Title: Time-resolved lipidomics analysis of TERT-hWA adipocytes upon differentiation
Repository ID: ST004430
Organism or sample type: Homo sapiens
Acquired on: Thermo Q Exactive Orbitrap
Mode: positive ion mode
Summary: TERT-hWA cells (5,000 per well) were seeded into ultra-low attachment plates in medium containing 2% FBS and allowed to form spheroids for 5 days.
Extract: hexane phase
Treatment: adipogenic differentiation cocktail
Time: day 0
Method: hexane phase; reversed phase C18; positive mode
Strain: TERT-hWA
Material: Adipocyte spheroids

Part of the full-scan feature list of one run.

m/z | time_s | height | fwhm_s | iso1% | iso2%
505.8626 | 166 | 1.9e4 | 21 | - | -
342.3006 | 169 | 6.2e4 | 511 | - | -
482.3704 | 169 | 3.8e4 | 13 | - | -
472.3641 | 172 | 5.4e4 | 21 | - | -
283.1907 | 172 | 3.4e4 | 21 | - | -
442.3174 | 172 | 2.7e4 | 11 | - | -
302.2693 | 172 | 2.6e4 | 40 | - | -
340.2846 | 172 | 2.5e4 | 85 | - | -
428.3378 | 174 | 5.4e4 | 27 | - | -
436.3640 | 174 | 4.7e4 | 13 | - | -
418.3535 | 174 | 2.4e4 | 11 | - | -
412.3427 | 177 | 6.6e4 | 11 | - | -
321.2423 | 177 | 6.1e4 | 11 | - | -
356.3889 | 177 | 3.0e4 | 110 | - | -
378.3006 | 177 | 3.0e4 | 21 | - | -
648.4690 | 180 | 7.7e4 | 11 | - | -
384.3113 | 180 | 5.0e4 | 24 | - | -
398.2906 | 180 | 4.0e4 | 13 | - | -
394.3173 | 180 | 3.8e4 | 19 | - | -
436.7977 | 180 | 2.3e4 | 101 | - | -
544.3854 | 183 | 6.0e4 | 16 | - | -
510.4007 | 183 | 5.9e4 | 11 | - | -
474.3590 | 183 | 3.6e4 | 13 | - | -
446.3270 | 183 | 2.6e4 | 11 | - | -
604.4428 | 185 | 1.6e5 | 13 | - | -
430.3170 | 185 | 1.5e5 | 8 | - | -
392.3374 | 185 | 8.9e4 | 16 | - | -
416.3016 | 185 | 4.1e4 | 11 | - | -
387.1555 | 185 | 1.9e4 | 64 | - | -
323.2218 | 188 | 1.1e5 | 11 | - | -
463.1314 | 188 | 9.8e4 | 27 | - | -
386.2908 | 188 | 8.9e4 | 13 | - | -
321.2060 | 188 | 2.6e4 | 35 | - | -
299.2583 | 188 | 2.4e4 | 70 | - | -
294.1918 | 188 | 2.1e4 | 61 | - | -
468.3330 | 188 | 2.0e4 | 35 | - | -
306.2430 | 191 | 1.4e5 | 13 | - | -
480.1579 | 191 | 1.2e5 | 27 | 42 | 28
466.3747 | 191 | 7.1e4 | 13 | - | -
500.3592 | 191 | 7.0e4 | 11 | - | -
284.2668 | 191 | 3.3e4 | 182 | - | -
746.5631 | 191 | 2.9e4 | 56 | - | -
366.2641 | 191 | 2.5e4 | 74 | - | -
287.1547 | 191 | 2.0e4 | 56 | - | -
363.3107 | 193 | 1.2e5 | 13 | - | -
376.1908 | 193 | 4.3e4 | 13 | - | -
374.2541 | 193 | 2.1e4 | 21 | - | -
432.8381 | 193 | 1.9e4 | 29 | - | -
294.1700 | 193 | 1.8e4 | 32 | - | -
408.2595 | 193 | 1.7e4 | 24 | - | -
320.2798 | 196 | 1.1e5 | 13 | - | -
289.2527 | 196 | 1.1e5 | 11 | - | -
348.3111 | 196 | 9.1e4 | 16 | - | -
336.2902 | 196 | 8.0e4 | 19 | - | -
313.2140 | 196 | 7.2e4 | 19 | - | -
530.3694 | 196 | 6.7e4 | 11 | - | -
303.2532 | 196 | 4.4e4 | 11 | - | -
298.3472 | 196 | 4.1e4 | 174 | - | -
273.2212 | 196 | 4.0e4 | 38 | - | -
485.1132 | 196 | 3.6e4 | 21 | - | -
285.0638 | 196 | 2.9e4 | 131 | - | -
346.2956 | 196 | 2.1e4 | 43 | - | -
335.3352 | 198 | 9.0e4 | 64 | - | -
422.3482 | 198 | 8.4e4 | 13 | - | -
540.4129 | 198 | 2.4e4 | 24 | - | -
267.1207 | 198 | 2.1e4 | 37 | - | -
460.3063 | 201 | 8.9e4 | 11 | - | -
358.2955 | 201 | 8.2e4 | 11 | - | -
456.3327 | 201 | 7.3e4 | 13 | - | -
313.2372 | 201 | 5.2e4 | 16 | - | -
432.3690 | 201 | 3.7e4 | 27 | - | -
341.2668 | 201 | 3.5e4 | 11 | - | -
298.2375 | 201 | 2.7e4 | 78 | - | -
276.1810 | 201 | 2.3e4 | 29 | - | -
290.1350 | 201 | 2.2e4 | 13 | - | -
253.1801 | 204 | 1.2e5 | 24 | - | -
452.3376 | 204 | 9.0e4 | 190 | - | -
450.3219 | 204 | 8.6e4 | 198 | - | -
352.3216 | 204 | 3.3e4 | 16 | - | -
318.1663 | 204 | 2.5e4 | 136 | - | -
252.0504 | 204 | 2.4e4 | 32 | - | -
253.1427 | 204 | 2.0e4 | 19 | - | -
556.7848 | 204 | 1.8e4 | 21 | - | -
409.2930 | 207 | 3.5e4 | 13 | - | -
323.1905 | 207 | 2.4e4 | 27 | - | -
293.2104 | 207 | 1.8e4 | 19 | - | -
311.2560 | 209 | 1.7e5 | 53 | 14 | -
418.3170 | 209 | 1.3e5 | 13 | - | -
390.2855 | 209 | 1.3e5 | 11 | - | -
412.3063 | 209 | 7.8e4 | 13 | - | -
500.3952 | 209 | 6.3e4 | 13 | - | -
356.3163 | 209 | 4.3e4 | 32 | - | -
444.2874 | 209 | 3.8e4 | 86 | - | -
327.3818 | 209 | 3.3e4 | 91 | - | -
406.2447 | 209 | 2.7e4 | 165 | - | -
261.2216 | 209 | 2.6e4 | 83 | - | -
405.2642 | 209 | 2.4e4 | 75 | - | -
550.8443 | 209 | 2.2e4 | 48 | - | -
564.8146 | 209 | 2.2e4 | 16 | - | -
448.3641 | 212 | 1.3e5 | 11 | - | -
378.3220 | 212 | 1.0e5 | 16 | - | -
390.3006 | 212 | 7.4e4 | 21 | - | -
406.3526 | 212 | 2.7e4 | 27 | - | -
295.9569 | 212 | 2.6e4 | 131 | - | -
371.1017 | 212 | 2.5e4 | 43 | - | -
378.3356 | 212 | 2.2e4 | 40 | - | -
391.1075 | 212 | 2.1e4 | 62 | - | -
266.1967 | 212 | 1.8e4 | 40 | - | -
304.8947 | 215 | 1.1e5 | 292 | - | -
416.3528 | 215 | 6.6e4 | 11 | - | -
446.3486 | 215 | 6.3e4 | 16 | - | -
630.8055 | 215 | 4.2e4 | 64 | - | -
373.0698 | 215 | 3.3e4 | 160 | - | -
380.1990 | 215 | 3.1e4 | 86 | - | -
261.1100 | 215 | 2.9e4 | 128 | - | -
385.1541 | 215 | 2.8e4 | 78 | - | -
328.2849 | 215 | 2.6e4 | 166 | - | -
264.9287 | 215 | 2.5e4 | 27 | - | -
359.8595 | 215 | 2.4e4 | 24 | - | -
654.3329 | 217 | 9.8e4 | 56 | 32 | -
430.3899 | 217 | 4.0e4 | 56 | - | -
314.2327 | 217 | 2.5e4 | 27 | - | -
401.4106 | 217 | 2.3e4 | 40 | - | -
672.7780 | 217 | 2.3e4 | 46 | - | -
644.8323 | 217 | 2.0e4 | 27 | - | -
344.2799 | 217 | 1.7e4 | 19 | - | -
333.3002 | 220 | 1.3e5 | 72 | - | -
682.3642 | 220 | 1.1e5 | 59 | 43 | -
388.3426 | 220 | 3.5e4 | 67 | - | -
453.3414 | 220 | 3.0e4 | 86 | - | -
297.2792 | 220 | 2.6e4 | 51 | - | -
347.3157 | 220 | 2.6e4 | 27 | - | -
313.1623 | 220 | 2.2e4 | 35 | - | -
391.3422 | 220 | 2.0e4 | 24 | - | -
285.1312 | 220 | 2.0e4 | 32 | - | -
349.2373 | 220 | 1.8e4 | 13 | - | -
375.1959 | 223 | 1.9e5 | 11 | - | -
456.2304 | 223 | 1.2e5 | 78 | 28 | -
420.2538 | 223 | 1.1e5 | 8 | - | -
380.2797 | 223 | 9.1e4 | 38 | - | -
456.3689 | 223 | 8.5e4 | 13 | - | -
368.2801 | 223 | 6.6e4 | 13 | - | -
539.3200 | 223 | 4.3e4 | 11 | - | -
396.3115 | 223 | 4.0e4 | 16 | - | -
357.2039 | 223 | 3.5e4 | 22 | - | -
344.3163 | 223 | 3.1e4 | 115 | - | -
384.2079 | 223 | 3.0e4 | 80 | - | -
276.1810 | 223 | 2.5e4 | 13 | - | -
626.8453 | 223 | 2.4e4 | 27 | - | -
688.7637 | 223 | 2.1e4 | 24 | - | -
462.1473 | 223 | 2.1e4 | 16 | - | -
431.9180 | 223 | 1.8e4 | 27 | - | -
334.2953 | 225 | 5.3e4 | 51 | - | -
271.0330 | 225 | 5.1e4 | 128 | - | -
535.4012 | 225 | 3.0e4 | 48 | - | -
394.2961 | 225 | 2.8e4 | 56 | - | -
423.3879 | 225 | 2.2e4 | 16 | - | -
828.8100 | 225 | 1.8e4 | 27 | - | -
395.3564 | 228 | 1.1e5 | 145 | - | -
375.8446 | 228 | 2.3e4 | 80 | - | -
318.1662 | 228 | 2.2e4 | 13 | - | -
716.5526 | 231 | 5.4e4 | 11 | - | -
427.2459 | 231 | 2.9e4 | 93 | - | -
606.7878 | 231 | 2.8e4 | 80 | - | -
317.8858 | 231 | 2.7e4 | 46 | - | -
311.2949 | 231 | 2.6e4 | 32 | - | -
376.2336 | 231 | 2.5e4 | 67 | - | -
698.7924 | 233 | 3.2e4 | 48 | - | -
328.3577 | 236 | 1.6e5 | 182 | - | -
672.5262 | 236 | 8.1e4 | 35 | - | -
508.8575 | 236 | 5.7e4 | 359 | - | -
418.8100 | 236 | 4.9e4 | 337 | - | -
536.1663 | 236 | 3.9e4 | 163 | - | -
286.2016 | 236 | 3.7e4 | 171 | - | -
389.2688 | 236 | 3.5e4 | 32 | - | -
422.3848 | 239 | 1.3e5 | 88 | - | -
440.8699 | 239 | 9.2e4 | 158 | - | -
356.9098 | 239 | 8.7e4 | 195 | - | -
372.8823 | 239 | 8.3e4 | 276 | - | -
412.3429 | 239 | 7.9e4 | 16 | - | -
411.1724 | 239 | 7.8e4 | 40 | - | -
292.8637 | 239 | 7.5e4 | 460 | - | -
557.4143 | 239 | 7.3e4 | 51 | - | -
430.8412 | 239 | 6.6e4 | 192 | - | -
377.3266 | 239 | 6.2e4 | 185 | - | -
303.2318 | 239 | 5.9e4 | 21 | - | -
364.1756 | 239 | 5.9e4 | 19 | - | -
466.4110 | 239 | 5.4e4 | 115 | - | -
262.2531 | 239 | 4.6e4 | 108 | - | -
270.2794 | 241 | 1.9e5 | 16 | - | -
628.5001 | 241 | 1.4e5 | 32 | 46 | -
475.3743 | 241 | 1.2e5 | 11 | - | -
313.2740 | 241 | 1.1e5 | 62 | - | -
513.3883 | 241 | 8.9e4 | 70 | - | -
360.8508 | 241 | 7.9e4 | 354 | - | -
566.8162 | 241 | 7.7e4 | 21 | - | -
332.8402 | 241 | 6.1e4 | 439 | - | -
293.1731 | 241 | 5.3e4 | 51 | - | -
275.2374 | 241 | 4.5e4 | 99 | - | -
328.2485 | 241 | 4.0e4 | 37 | - | -
